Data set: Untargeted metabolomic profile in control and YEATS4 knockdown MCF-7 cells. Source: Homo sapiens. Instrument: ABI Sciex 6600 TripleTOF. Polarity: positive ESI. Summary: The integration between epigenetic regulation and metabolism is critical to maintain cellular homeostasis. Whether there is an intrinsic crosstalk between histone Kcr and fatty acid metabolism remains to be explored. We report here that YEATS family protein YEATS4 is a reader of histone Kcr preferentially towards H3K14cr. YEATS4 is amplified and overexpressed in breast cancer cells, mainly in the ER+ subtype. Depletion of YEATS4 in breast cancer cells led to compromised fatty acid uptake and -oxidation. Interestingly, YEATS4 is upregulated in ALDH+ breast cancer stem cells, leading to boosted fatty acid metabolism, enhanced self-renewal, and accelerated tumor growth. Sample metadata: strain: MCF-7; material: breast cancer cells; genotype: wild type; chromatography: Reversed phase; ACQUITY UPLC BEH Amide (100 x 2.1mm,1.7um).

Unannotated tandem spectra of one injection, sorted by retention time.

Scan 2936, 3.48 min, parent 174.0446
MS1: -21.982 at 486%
- mid: 40.012, 41.041, 42.963, 44.052, 44.941, 45.047, 69.069, 70.068, 74.934, 89.117, 100.079, 100.882, 137.178, 141.072, 146.061, 151.154
- high: 128.109
- top: 130.066

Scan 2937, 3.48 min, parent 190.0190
- high: 41.037, 56.049, 65.921, 67.035, 69.071, 69.901, 74.875, 77.996, 79.054, 82.888, 127.126, 127.948, 130.055, 136.915, 145.054, 159.881, 162.062
- top: 118.068

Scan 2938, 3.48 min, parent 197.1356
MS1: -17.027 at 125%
- low: 46.067
- mid: 110.037
- high: 135.033
- top: 152.061

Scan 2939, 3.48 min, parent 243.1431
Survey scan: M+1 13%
- mid: 41.062, 53.923, 56.057, 59.051, 94.062, 97.047, 99.982, 100.985, 102.969, 107.063, 109.104, 110.041
- high: 84.046, 98.977, 132.107, 135.032, 152.059
- top: 86.098

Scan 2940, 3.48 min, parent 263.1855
- high: 70.042, 84.042, 94.062, 95.013, 97.065, 98.975, 100.975, 102.967, 115.025, 122.059, 135.045, 143.060, 190.058, 199.106, 232.091
- top: 104.993, 112.069, 152.064

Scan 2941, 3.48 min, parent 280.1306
- mid: 46.066, 57.071, 58.074, 84.086, 101.058, 121.031, 122.031, 135.035, 142.031, 151.064, 164.066, 194.926, 201.056, 202.060
- high: 129.105
- top: 149.028, 150.030, 152.063

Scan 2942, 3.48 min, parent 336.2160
- high: 41.975, 61.094, 120.085, 121.997, 126.134, 129.102, 135.876, 140.055, 140.821, 149.018, 158.999, 172.000, 180.186, 186.040, 213.035, 239.179
- top: 150.033, 152.061

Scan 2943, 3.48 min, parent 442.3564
- low: 52.059, 114.063, 175.069, 214.963, 218.750, 242.954, 256.976, 296.895, 297.991, 299.879, 314.362, 326.251, 365.753, 367.295
- mid: 442.353
- high: 291.081
- top: 159.031, 174.042

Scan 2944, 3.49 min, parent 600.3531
- mid: 68.964, 89.866, 124.003, 127.826, 137.066, 159.033, 167.168, 182.983, 205.176, 216.791, 224.085, 224.961, 249.069, 259.098, 264.711, 291.086
- high: 174.046
- top: 415.343

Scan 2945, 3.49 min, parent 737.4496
- high: 59.937, 64.922, 92.065, 108.874, 185.174, 187.009, 192.193, 217.766, 221.907, 230.765, 401.435, 415.345, 423.467, 455.142, 469.444, 478.669, 486.443
- top: 596.429

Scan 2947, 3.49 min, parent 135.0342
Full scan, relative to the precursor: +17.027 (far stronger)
- top: 42.022, 42.922, 43.032, 43.923, 44.044, 53.035, 54.067, 54.986, 55.964, 59.055, 59.962, 65.017, 65.972, 68.043, 70.062, 75.080, 80.029, 94.928

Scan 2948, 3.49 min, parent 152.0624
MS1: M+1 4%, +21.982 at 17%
- low: 43.029, 55.030, 82.042, 107.037
- mid: 152.059
- high: 110.038
- top: 135.035

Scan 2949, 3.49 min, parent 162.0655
- low: 46.996, 56.050, 60.081, 70.069, 80.052, 95.050, 97.029, 102.093, 102.967, 107.035, 109.054, 117.047
- mid: 73.015, 82.043, 134.076, 152.056
- high: 110.040
- top: 135.035

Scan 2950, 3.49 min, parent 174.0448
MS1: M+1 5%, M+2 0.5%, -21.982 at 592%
- mid: 40.021, 42.049, 49.980, 56.054, 59.049, 67.029, 72.082, 73.057, 86.992, 94.047, 98.904, 122.845, 128.107, 129.103, 151.851, 174.046
- high: 132.998
- top: 130.068

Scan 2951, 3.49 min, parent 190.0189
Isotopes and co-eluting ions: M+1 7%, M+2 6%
- high: 57.071, 59.064, 72.085, 111.930, 115.031, 124.071, 126.131, 127.086, 128.107, 130.071, 131.060, 132.864, 133.998, 147.012, 162.062
- top: 84.085, 106.970, 173.080

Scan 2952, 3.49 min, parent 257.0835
- low: 154.934
- top: 98.977

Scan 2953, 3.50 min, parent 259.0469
- low: 40.962, 99.986, 113.991, 120.046, 130.079, 132.865, 140.067, 145.108, 150.025, 154.941, 156.020
- mid: 44.916, 86.033, 100.982, 158.016, 203.244
- high: 85.027
- top: 98.979

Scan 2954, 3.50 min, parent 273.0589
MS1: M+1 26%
- mid: 95.893, 97.102, 116.084, 139.834, 154.929, 165.995, 172.898, 190.919, 212.930, 213.986, 228.085, 229.271
- high: 98.981, 100.985, 104.074, 214.965
- top: 122.084, 152.059

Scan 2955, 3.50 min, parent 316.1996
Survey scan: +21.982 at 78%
- high: 96.987, 98.979, 114.059, 122.081, 124.096, 137.040, 138.073, 150.097, 157.133, 162.060, 165.074, 165.857, 174.044, 208.924, 211.920
- top: 44.049, 86.104, 196.957

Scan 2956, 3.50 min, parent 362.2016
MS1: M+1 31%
- high: 60.057, 98.978, 100.986, 102.973, 112.128, 130.933, 154.937, 171.079, 172.112, 172.948, 208.010, 214.037, 214.953, 218.952, 224.190, 254.122, 260.970
- top: 147.082

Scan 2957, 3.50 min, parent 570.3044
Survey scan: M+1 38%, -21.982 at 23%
- low: 75.044, 91.981, 121.105, 131.089, 156.087, 194.013, 216.911, 222.751, 228.119, 242.932, 243.961, 260.940, 281.057, 301.697, 353.370, 360.376, 371.219
- top: 385.281

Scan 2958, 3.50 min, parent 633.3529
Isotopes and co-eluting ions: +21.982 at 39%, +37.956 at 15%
- high: 52.995, 74.900, 126.101, 149.071, 157.924, 176.990, 180.947, 184.078, 205.807, 223.043, 239.936, 250.190, 264.002, 282.192, 351.283, 356.173, 363.287
- top: 426.196

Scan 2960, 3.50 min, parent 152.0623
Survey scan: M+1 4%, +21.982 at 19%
- low: 82.043, 107.040, 152.061
- high: 110.040
- top: 135.035

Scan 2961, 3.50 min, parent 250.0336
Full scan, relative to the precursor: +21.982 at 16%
- low: 55.032, 80.029, 82.042, 107.037, 109.056, 134.051, 147.000, 153.042, 172.000, 208.019
- mid: 152.061, 190.007
- high: 98.978, 110.037
- top: 135.035

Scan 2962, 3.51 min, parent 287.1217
- low: 135.032
- high: 152.063
- top: 136.064

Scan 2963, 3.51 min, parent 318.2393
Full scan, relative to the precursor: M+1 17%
- mid: 60.084, 80.946, 86.100, 92.057, 97.102, 99.063, 106.086, 139.117, 140.175, 145.054, 148.093, 150.062, 167.076, 257.954, 300.266
- high: 136.064, 152.063
- top: 85.032

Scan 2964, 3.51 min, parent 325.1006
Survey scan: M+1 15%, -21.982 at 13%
- top: 174.042

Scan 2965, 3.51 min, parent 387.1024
- low: 98.852, 112.045, 115.090, 139.106, 146.905, 178.046, 214.928, 226.917, 229.052, 231.945, 247.106, 260.961, 298.909, 347.176, 353.143, 369.072
- mid: 136.064
- top: 174.042

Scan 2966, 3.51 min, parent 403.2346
- low: 86.099, 110.979, 172.847, 179.169, 185.081, 226.238, 245.000, 250.055, 252.034, 267.283, 269.281, 282.969, 301.019, 314.053, 323.225, 391.149
- mid: 260.970
- top: 252.182

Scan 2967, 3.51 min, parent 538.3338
- high: 72.002, 127.931, 147.070, 191.197, 221.091, 229.180, 282.050, 283.078, 298.743, 301.065, 338.981, 342.343, 353.312, 417.052, 505.120
- top: 252.175, 281.060, 339.315

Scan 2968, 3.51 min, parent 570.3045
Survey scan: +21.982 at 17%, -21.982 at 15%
- mid: 89.058, 91.056, 95.085, 110.957, 114.155, 135.120, 142.050, 161.103, 188.963, 242.044, 272.851, 302.863, 304.891, 318.297, 332.126, 342.221, 449.985
- top: 385.284

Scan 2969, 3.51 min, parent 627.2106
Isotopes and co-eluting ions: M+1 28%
- low: 266.167, 309.972, 315.674, 339.157, 374.715, 380.211, 399.211, 400.161, 401.348, 402.298, 405.116, 441.110, 545.305, 548.911, 565.274
- mid: 385.295
- high: 325.100
- top: 174.046

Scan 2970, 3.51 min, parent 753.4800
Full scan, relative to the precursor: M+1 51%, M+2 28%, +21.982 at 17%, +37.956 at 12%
- mid: 122.112, 142.189, 174.018, 307.365, 309.062, 315.991, 342.213, 362.722, 416.963, 478.334, 548.707, 588.810, 623.644, 626.399, 629.904, 667.952
- high: 184.084
- top: 675.510

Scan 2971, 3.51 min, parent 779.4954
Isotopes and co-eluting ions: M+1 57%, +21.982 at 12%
- low: 165.986, 197.166, 214.949, 217.928, 300.244, 404.262, 423.335, 435.854, 445.089, 457.172, 461.433, 501.935, 692.476
- mid: 701.499, 735.510, 753.498
- high: 184.078
- top: 779.496

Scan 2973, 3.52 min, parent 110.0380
- high: 40.925, 41.042, 43.016, 46.999, 48.990, 54.999, 57.059, 62.032, 64.069, 65.040, 66.035, 68.987, 73.082, 73.930, 81.048, 82.052, 82.917
- top: 56.048

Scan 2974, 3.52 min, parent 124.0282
- low: 78.036, 80.052, 111.009
- mid: 82.999
- top: 42.034

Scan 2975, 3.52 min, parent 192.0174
- mid: 44.966, 47.057, 47.976, 53.001, 53.993, 55.021, 56.899, 57.982, 78.039, 91.059, 93.054, 99.962, 119.066, 134.051, 140.915, 147.072, 149.052
- top: 40.963

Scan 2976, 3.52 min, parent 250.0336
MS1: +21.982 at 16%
- low: 43.020, 69.048, 71.955, 99.098, 101.064, 110.025, 133.065, 135.027, 175.114, 176.116, 177.928
- mid: 54.989, 172.002, 208.009
- high: 147.003, 152.064
- top: 98.977, 190.013

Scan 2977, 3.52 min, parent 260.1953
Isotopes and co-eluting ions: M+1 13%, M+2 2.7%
- low: 71.086
- top: 85.031, 98.977

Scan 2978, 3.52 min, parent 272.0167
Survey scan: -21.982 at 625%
- mid: 57.070, 83.066, 86.916, 87.045, 88.031, 122.112, 130.090, 133.922, 152.073, 154.934, 159.901, 168.864
- high: 75.030, 147.003, 181.985, 190.009
- top: 85.032, 98.977

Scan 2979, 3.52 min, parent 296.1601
- low: 58.069, 135.050, 146.911, 153.061, 172.948, 237.093
- mid: 46.066
- top: 85.032

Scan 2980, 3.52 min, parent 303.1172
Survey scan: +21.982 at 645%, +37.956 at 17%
- low: 135.032
- top: 152.063

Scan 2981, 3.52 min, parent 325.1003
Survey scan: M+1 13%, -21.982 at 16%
- top: 174.044

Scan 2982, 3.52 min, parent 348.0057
- low: 95.089, 100.987, 136.063, 151.125, 152.058, 166.056, 190.009, 202.068, 204.865, 221.915, 242.987, 257.970, 260.114, 263.010
- mid: 98.989, 238.980, 287.982
- top: 174.044

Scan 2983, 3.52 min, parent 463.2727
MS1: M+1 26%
- high: 41.943, 70.067, 73.047, 74.048, 94.899, 148.072, 168.060, 177.085, 178.938, 207.116, 211.156, 223.936, 245.137, 270.243, 332.170, 403.974, 430.105
- top: 217.136

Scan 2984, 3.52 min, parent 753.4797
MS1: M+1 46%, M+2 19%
- low: 71.008, 110.921, 192.979, 217.141, 221.150, 258.097, 324.933, 325.371, 342.008, 357.001, 400.136, 608.516, 631.121, 632.817
- mid: 184.080, 675.506, 709.484
- top: 753.479

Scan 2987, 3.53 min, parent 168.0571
- mid: 43.030, 53.042, 65.039, 68.059, 78.038, 79.053, 80.053, 81.040, 86.001, 95.072, 125.108, 151.066
- high: 45.034, 106.072, 122.063
- top: 67.057, 94.069, 150.059

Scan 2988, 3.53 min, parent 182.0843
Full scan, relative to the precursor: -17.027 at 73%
- low: 54.986, 70.040, 71.952
- mid: 82.997, 99.983, 111.007
- top: 98.977

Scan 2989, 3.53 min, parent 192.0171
- mid: 60.055, 71.956, 74.055, 76.980, 88.030, 91.055, 96.042, 97.054, 99.980, 105.071, 107.034, 111.006, 118.128, 119.063, 121.954, 128.827
- high: 98.975
- top: 40.962

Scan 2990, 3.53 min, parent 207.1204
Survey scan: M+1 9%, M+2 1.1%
- low: 42.034, 79.056, 93.072, 107.050, 131.049, 161.112
- high: 103.056
- top: 120.083

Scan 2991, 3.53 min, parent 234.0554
- low: 46.066, 47.072, 62.930, 74.932, 77.085, 80.053
- mid: 45.036, 55.055, 83.052, 99.983, 103.060, 111.049, 130.071, 150.133, 155.076, 173.084, 191.164
- top: 120.083

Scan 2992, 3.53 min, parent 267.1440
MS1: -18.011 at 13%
- mid: 56.052, 57.032, 85.095, 98.960, 111.046, 118.088, 130.041, 138.975, 152.061, 157.049, 161.147
- high: 91.060, 136.064, 137.048, 150.057, 204.107
- top: 74.063, 120.086

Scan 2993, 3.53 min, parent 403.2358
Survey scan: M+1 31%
- low: 40.959, 71.080, 78.985, 83.010, 84.953, 112.909, 120.073, 153.066, 163.031, 165.796, 191.129, 208.053, 240.922, 256.929, 260.968, 284.940, 286.141
- top: 252.177

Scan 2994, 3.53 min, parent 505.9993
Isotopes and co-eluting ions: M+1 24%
- mid: 178.005, 183.136, 186.940, 190.000, 194.768, 198.132, 209.902, 213.129, 221.003
- high: 67.959, 88.044, 242.164, 252.180, 304.833, 348.012, 391.238, 436.946
- top: 445.979

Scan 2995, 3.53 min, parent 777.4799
- mid: 161.896, 184.074, 204.105, 221.844, 227.771, 257.303, 259.175, 272.178, 274.893, 291.064, 300.127, 304.023, 308.779, 324.295, 328.016
- high: 80.937, 624.881
- top: 777.485

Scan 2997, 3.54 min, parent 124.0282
- low: 78.038, 81.053, 111.007
- mid: 80.053, 82.999
- top: 42.035

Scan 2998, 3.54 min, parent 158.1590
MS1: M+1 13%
- mid: 41.038, 42.033, 43.005, 55.994, 56.961, 57.073, 57.934, 59.069, 67.059
- high: 54.986, 58.067, 70.072, 71.952, 72.080, 83.002, 84.087, 98.099
- top: 98.978

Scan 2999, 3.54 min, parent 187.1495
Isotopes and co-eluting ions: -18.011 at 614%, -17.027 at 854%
- high: 55.054, 58.069, 60.955, 69.071, 78.930, 81.047, 84.993, 88.028, 109.072, 114.149, 116.093, 118.998, 121.892, 141.147, 142.033, 173.787
- top: 56.052, 170.074

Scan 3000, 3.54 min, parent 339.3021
- low: 154.936, 214.959
- high: 98.978
- top: 256.971

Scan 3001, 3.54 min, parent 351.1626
- mid: 66.912, 77.925, 80.869, 109.073, 131.837, 166.872, 224.944, 229.035, 230.096, 250.131, 269.016, 274.972, 342.939
- high: 98.979, 122.069, 152.063, 219.042
- top: 256.976
